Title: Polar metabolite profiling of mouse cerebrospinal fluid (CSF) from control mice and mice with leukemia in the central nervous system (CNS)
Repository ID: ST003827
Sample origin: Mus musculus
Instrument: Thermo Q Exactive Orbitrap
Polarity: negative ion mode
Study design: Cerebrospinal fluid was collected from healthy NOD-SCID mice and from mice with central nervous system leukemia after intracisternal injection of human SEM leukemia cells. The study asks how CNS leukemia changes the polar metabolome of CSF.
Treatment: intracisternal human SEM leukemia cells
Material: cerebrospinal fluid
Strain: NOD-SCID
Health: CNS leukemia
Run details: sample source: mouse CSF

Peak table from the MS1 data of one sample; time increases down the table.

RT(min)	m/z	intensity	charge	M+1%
0.15	99.009	7.4e5	-	-
0.30	89.025	1.5e6	1	4
0.40	120.067	1.1e6	-	-
0.45	109.041	5.1e5	-	-
0.48	128.035	2.2e6	-	-
0.48	129.019	1.7e6	-	-
0.48	120.067	1.1e6	-	-
0.48	99.009	6.2e5	-	-
0.83	80.965	1.3e6	-	-
0.88	123.902	6.1e5	-	-
0.98	117.019	1.1e6	-	-
1.06	99.009	5.8e5	-	-
1.08	88.004	7.5e5	-	-
1.11	80.965	1.2e6	-	-
1.44	80.965	1.2e6	-	-
1.60	129.019	1.4e6	-	-
1.69	129.019	1.4e6	-	-
1.71	165.041	7.1e5	-	-
1.74	435.959	4.0e6	1	6
1.74	397.227	1.0e6	1	17
1.74	268.983	9.7e5	-	-
1.74	362.971	9.7e5	-	-
1.74	318.980	8.4e5	-	-
1.74	516.030	6.7e5	-	-
1.74	312.973	6.2e5	-	-
1.74	298.961	5.7e5	-	-
1.76	309.173	3.2e6	1	25
1.76	228.022	1.7e6	-	-
1.76	226.009	1.2e6	-	-
1.76	279.164	9.8e5	-	-
1.76	317.143	8.0e5	-	-
1.76	416.948	7.3e5	-	-
1.76	230.994	5.9e5	-	-
1.76	350.987	5.3e5	-	-
1.78	325.185	5.0e6	1	22
1.79	307.989	5.6e6	1	10
1.79	243.016	4.9e6	-	-
1.79	391.025	2.8e6	-	-
1.79	260.993	2.5e6	-	-
1.79	353.201	2.2e6	-	-
1.79	749.193	2.0e6	1	42
1.79	295.138	1.6e6	-	-
1.79	506.979	1.6e6	-	-
1.79	363.978	1.2e6	-	-
1.79	257.990	1.2e6	-	-
1.79	283.138	1.1e6	-	-
1.79	327.165	7.7e5	-	-
1.79	647.107	7.4e5	-	-
1.79	242.020	7.3e5	-	-
1.79	379.047	7.2e5	-	-
1.79	179.017	6.9e5	-	-
1.79	675.140	6.6e5	-	-
1.79	168.984	5.7e5	-	-
1.79	267.025	5.1e5	-	-
1.79	692.156	4.7e5	-	-
1.81	422.767	1.1e6	-	-
1.81	309.154	1.1e6	-	-
1.82	94.114	5.2e6	-	-
1.82	878.977	2.2e6	-	-
1.82	815.032	1.9e6	-	-
1.82	426.988	1.8e6	-	-
1.82	798.253	1.5e6	1	62
1.82	154.002	1.4e6	-	-
1.82	210.041	1.3e6	-	-
1.82	94.224	1.1e6	-	-
1.82	334.001	9.7e5	-	-
1.82	378.806	7.0e5	-	-
1.82	323.168	6.9e5	-	-
1.82	108.004	6.0e5	-	-
1.82	244.016	5.4e5	-	-
1.84	308.981	3.6e6	1	14
1.84	427.000	1.7e6	-	-
1.84	366.982	1.5e6	-	-
1.84	280.953	1.4e6	-	-
1.84	290.991	1.2e6	-	-
1.84	275.980	3.7e6	-	-
1.84	94.113	3.1e6	-	-
1.84	244.009	3.0e6	-	-
1.84	336.022	2.3e6	-	-
1.84	224.002	2.2e6	-	-
1.84	259.985	1.9e6	-	-
1.84	691.154	1.9e6	-	-
1.84	123.999	1.8e6	-	-
1.84	94.226	1.7e6	-	-
1.84	382.998	1.7e6	-	-
1.84	185.969	1.6e6	-	-
1.84	423.227	1.5e6	-	-
1.84	122.991	1.4e6	-	-
1.84	305.019	1.4e6	-	-
1.84	868.986	1.3e6	-	-
1.84	94.753	1.3e6	-	-
1.84	337.013	1.3e6	-	-
1.84	209.085	1.2e6	-	-
1.84	392.028	1.2e6	-	-
1.84	388.061	1.2e6	-	-
1.84	346.033	1.0e6	-	-
1.84	422.759	9.9e5	-	-
1.84	239.060	8.9e5	-	-
1.84	373.992	8.4e5	-	-
1.84	107.991	8.1e5	-	-
1.84	229.987	6.0e5	-	-
1.84	306.027	6.0e5	-	-
1.84	394.007	5.5e5	-	-
1.84	289.980	4.9e5	-	-
1.84	313.239	4.9e5	-	-
1.84	278.983	4.7e5	-	-
1.86	420.034	5.4e6	1	16
1.86	305.975	1.5e6	-	-
1.86	410.979	1.4e6	-	-
1.87	276.988	4.3e6	-	-
1.87	180.013	3.7e6	-	-
1.87	422.958	2.6e6	-	-
1.87	365.989	2.1e6	-	-
1.87	378.975	2.0e6	-	-
1.87	105.751	1.8e6	-	-
1.87	168.966	1.5e6	-	-
1.87	154.003	1.4e6	-	-
1.87	239.129	1.2e6	-	-
1.87	151.981	1.1e6	-	-
1.87	423.234	1.0e6	-	-
1.87	248.080	8.4e5	-	-
1.87	223.101	7.7e5	-	-
1.87	346.044	7.7e5	-	-
1.87	341.061	7.6e5	-	-
1.87	316.011	6.9e5	-	-
1.87	485.992	6.4e5	-	-
1.87	491.095	5.8e5	-	-
1.87	299.159	5.4e5	-	-
1.87	241.181	5.2e5	-	-
1.87	225.010	4.8e5	-	-
1.87	332.993	4.7e5	-	-
1.89	423.970	1.0e6	-	-
1.89	693.137	5.5e5	-	-
1.90	408.982	5.6e6	1	19
1.90	393.023	5.3e6	1	20
1.90	350.017	2.6e6	-	-
1.90	212.003	2.0e6	-	-
1.90	199.170	1.8e6	-	-
1.90	294.179	1.7e6	-	-
1.90	832.988	1.3e6	-	-
1.90	583.931	1.2e6	1	26
1.90	168.990	1.2e6	-	-
1.90	633.091	1.2e6	-	-
1.90	698.011	8.9e5	-	-
1.90	375.997	7.6e5	-	-
1.90	583.361	6.1e5	-	-
1.90	354.102	5.9e5	-	-
1.90	335.224	5.9e5	-	-
1.90	619.977	4.7e5	-	-
1.90	376.252	4.7e5	-	-
1.90	343.260	4.6e5	-	-
1.92	619.076	7.1e5	1	46
1.92	105.019	5.2e6	-	-
1.92	195.070	1.4e6	-	-
1.92	273.478	1.1e6	-	-
1.92	211.134	8.7e5	-	-
1.92	413.197	7.9e5	-	-
1.92	239.096	7.3e5	-	-
1.92	438.991	7.0e5	-	-
1.92	627.362	6.7e5	-	-
1.92	640.904	6.2e5	-	-
1.92	486.940	5.8e5	-	-
1.92	297.145	5.4e5	-	-
1.92	351.990	5.2e5	-	-
1.92	504.976	4.9e5	-	-
1.95	456.974	2.9e6	1	27
1.95	349.978	2.1e6	-	-
1.95	185.155	1.7e6	-	-
1.95	269.140	1.3e6	-	-
1.95	251.483	1.0e6	-	-
1.95	279.124	9.5e5	-	-
1.95	332.975	8.4e5	-	-
1.95	187.134	7.2e5	-	-
1.95	332.184	6.3e5	-	-
1.95	321.208	5.6e5	-	-
1.95	227.165	5.0e5	-	-
1.95	477.081	4.9e5	-	-
1.95	237.150	4.7e5	-	-
1.95	369.203	4.7e5	-	-
1.97	350.985	2.9e6	-	-
1.97	503.974	2.2e6	-	-
1.97	605.058	8.4e5	-	-
1.97	505.971	8.0e5	-	-
1.97	539.308	7.0e5	1	32
1.98	639.901	2.6e6	-	-
1.98	272.096	1.8e6	-	-
1.98	376.974	1.7e6	-	-
1.98	454.987	1.4e6	-	-
1.98	181.054	1.2e6	-	-
1.98	379.028	9.4e5	-	-
1.98	495.281	9.2e5	1	42
1.98	253.145	7.5e5	-	-
1.98	213.150	6.1e5	-	-
1.98	347.189	6.0e5	-	-
1.98	407.230	5.8e5	-	-
1.98	327.218	5.0e5	-	-
1.99	296.037	1.3e6	-	-
2.00	165.041	3.6e6	-	-
2.00	230.997	3.2e6	-	-
2.00	181.992	2.0e6	-	-
2.00	352.982	1.5e6	-	-
2.00	138.002	1.2e6	-	-
2.00	257.982	1.2e6	-	-
2.00	209.095	7.0e5	-	-
2.00	175.088	6.5e5	-	-
2.00	575.996	6.3e5	-	-
2.00	515.992	5.9e5	1	26
2.00	451.255	5.6e5	-	-
2.00	409.019	5.4e5	-	-
2.00	209.155	4.7e5	-	-
2.02	354.963	3.9e6	1	18
2.02	332.984	9.3e5	-	-
2.03	575.950	1.4e6	1	29
2.03	173.118	8.7e5	-	-
2.03	591.043	6.6e5	-	-
2.03	244.029	5.9e5	-	-
2.03	199.134	5.7e5	-	-
2.03	202.109	5.7e5	-	-
2.03	333.208	5.4e5	-	-
2.03	778.970	5.4e5	-	-
2.03	123.015	5.0e5	-	-
2.05	283.192	4.8e5	-	-
2.06	201.113	2.7e6	-	-
2.06	425.004	1.8e6	-	-
2.06	591.945	1.6e6	1	30
2.06	212.012	1.6e6	-	-
2.06	329.234	1.0e6	1	23
2.06	242.052	1.0e6	-	-
2.06	279.045	9.2e5	1	32
2.06	250.064	8.8e5	1	15
2.06	443.172	7.1e5	1	20
2.06	169.087	5.5e5	-	-
2.06	449.049	5.4e5	-	-
2.06	287.198	5.2e5	-	-
2.06	125.097	4.8e5	-	-
2.07	472.980	5.3e5	-	-
2.08	167.038	1.3e6	-	-
2.08	337.133	1.3e6	1	13
2.08	316.040	1.3e6	1	18
2.08	272.050	9.9e5	-	-
2.08	344.027	9.2e5	1	17
2.08	233.076	9.0e5	-	-
2.08	389.128	6.9e5	-	-
2.08	323.035	5.5e5	-	-
2.08	362.958	5.4e5	-	-
2.08	189.092	5.3e5	-	-
2.10	341.282	2.9e6	1	18
2.10	682.016	2.6e6	1	26
2.10	343.213	4.6e5	-	-
2.11	185.987	3.2e6	-	-
2.11	208.044	2.6e6	1	24
2.11	272.063	2.1e6	1	16
2.11	185.028	1.8e6	-	-
2.11	517.023	1.3e6	-	-
2.11	770.060	1.2e6	1	44
2.11	378.023	1.1e6	-	-
2.11	199.098	1.0e6	-	-
2.11	154.981	8.1e5	-	-
2.11	177.092	7.5e5	-	-
2.11	141.092	7.5e5	-	-
2.11	151.010	6.9e5	-	-
2.11	254.052	6.9e5	-	-
2.11	277.083	5.7e5	-	-
2.11	139.994	5.7e5	-	-
2.11	255.045	5.6e5	-	-
2.11	284.050	5.6e5	-	-
2.13	302.061	5.9e6	1	14
2.13	275.136	1.3e6	-	-
2.13	197.996	2.2e6	-	-
2.13	187.098	1.7e6	-	-
2.13	268.073	1.6e6	1	16
2.13	80.965	1.3e6	-	-
2.13	185.118	8.7e5	-	-
2.13	224.039	8.0e5	-	-
2.13	137.978	7.2e5	-	-
2.13	199.994	6.4e5	-	-
2.13	196.007	6.4e5	-	-
2.13	289.932	6.1e5	-	-
2.13	123.902	5.9e5	-	-
2.13	268.029	4.9e5	-	-
2.13	110.991	4.9e5	-	-
2.13	211.025	4.6e5	-	-
2.15	517.990	2.2e6	1	28
2.15	697.216	1.1e6	1	52
2.15	464.052	9.8e5	1	21
2.15	313.250	9.0e5	-	-
2.15	435.033	6.1e5	-	-
2.16	299.041	3.6e6	1	16
2.16	304.113	3.5e6	1	17
2.16	312.055	3.3e6	1	15
2.16	195.030	2.3e6	-	-
2.16	145.087	1.6e6	-	-
2.16	237.125	1.2e6	-	-
2.16	228.161	9.9e5	-	-
2.16	246.039	9.6e5	-	-
2.16	209.009	9.6e5	-	-
2.16	159.103	9.5e5	-	-
2.16	102.056	9.0e5	-	-
2.16	180.030	8.4e5	-	-
2.16	481.998	7.7e5	1	18
2.16	285.127	7.6e5	-	-
2.16	561.971	7.5e5	1	34
2.16	393.982	6.9e5	-	-
2.16	154.051	6.9e5	-	-
2.16	145.077	6.4e5	-	-
2.16	252.080	6.0e5	-	-
2.16	304.040	6.0e5	-	-
2.16	325.203	5.6e5	-	-
2.16	163.077	5.6e5	-	-
2.16	260.050	5.6e5	-	-
2.16	185.082	5.5e5	-	-
2.16	521.995	5.4e5	-	-
2.16	513.995	5.4e5	-	-
2.16	315.143	5.3e5	-	-
2.16	127.077	5.2e5	-	-
2.16	243.124	5.0e5	-	-
2.16	321.985	4.8e5	-	-
2.18	364.000	3.9e6	-	-
2.18	646.988	2.2e6	1	36
2.18	309.102	1.1e6	-	-
2.18	462.978	8.5e5	1	20
2.18	550.114	6.3e5	1	30
2.19	661.058	5.6e6	1	32
2.19	394.119	1.8e6	1	20
2.19	157.087	1.3e6	-	-
2.19	175.098	1.2e6	-	-
2.19	334.051	1.1e6	-	-
2.19	170.979	1.0e6	-	-
2.19	285.219	9.9e5	-	-
2.19	584.111	9.1e5	1	28
2.19	577.028	8.5e5	1	24
2.19	183.103	7.3e5	-	-
2.19	241.145	6.7e5	-	-
2.19	421.018	5.6e5	1	24
2.19	224.057	5.0e5	-	-
2.21	135.051	1.4e6	-	-
2.24	197.009	1.8e6	-	-
2.24	331.973	1.1e6	-	-
2.27	136.054	2.2e6	-	-
2.27	135.051	1.6e6	-	-
2.27	602.059	6.1e5	-	-
2.27	95.980	5.1e5	-	-
2.29	208.025	1.2e6	-	-
2.29	154.026	7.1e5	-	-
2.31	391.082	8.7e5	1	27
2.32	476.115	4.0e6	-	-
2.32	155.019	7.4e5	-	-
2.32	150.043	5.9e5	-	-
2.32	498.097	4.9e5	-	-
2.35	207.012	3.4e6	1	9
2.35	135.064	8.4e5	-	-
2.35	285.026	5.8e5	1	18
2.37	151.051	4.9e6	-	-
2.37	150.990	2.5e6	-	-
2.37	497.093	1.8e6	-	-
2.37	253.047	1.2e6	-	-
2.37	126.996	8.9e5	-	-
2.37	197.049	8.2e5	-	-
2.37	149.994	4.7e5	-	-
2.39	257.030	5.3e5	-	-
2.40	155.986	5.8e6	1	6
2.40	133.041	3.1e6	-	-
2.40	135.062	2.2e6	-	-
2.40	135.014	7.9e5	-	-
2.40	336.978	7.3e5	-	-
2.40	240.061	6.3e5	-	-
2.40	229.023	4.8e5	-	-
2.40	115.004	4.8e5	-	-
2.40	239.020	4.6e5	-	-
2.43	129.056	2.5e6	-	-
2.43	236.049	2.0e6	-	-
2.43	199.976	1.6e6	-	-
2.43	259.034	9.2e5	-	-
2.43	491.106	8.4e5	1	24
2.43	370.051	8.2e5	1	27
2.43	238.045	6.8e5	1	23
2.43	125.988	5.7e5	-	-
2.43	168.013	5.1e5	-	-
2.43	128.993	4.7e5	-	-
2.45	135.061	1.7e6	-	-
2.45	137.036	1.2e6	-	-
2.45	135.063	1.0e6	-	-
2.45	477.117	7.6e5	-	-
2.45	201.973	5.7e5	-	-
2.48	238.064	1.5e6	1	19
2.48	106.017	1.1e6	-	-
2.48	178.983	8.6e5	-	-
2.48	393.050	8.1e5	1	23
2.48	140.035	8.0e5	-	-
2.48	137.061	7.6e5	-	-
2.48	112.986	6.9e5	-	-
2.48	213.964	5.5e5	-	-
2.51	462.045	3.5e6	-	-
2.51	167.046	2.3e6	-	-
2.51	109.041	1.4e6	-	-
2.51	119.062	1.4e6	-	-
2.51	193.025	1.4e6	-	-
2.51	163.051	1.1e6	-	-
2.51	199.007	1.0e6	-	-
2.51	105.046	1.0e6	-	-
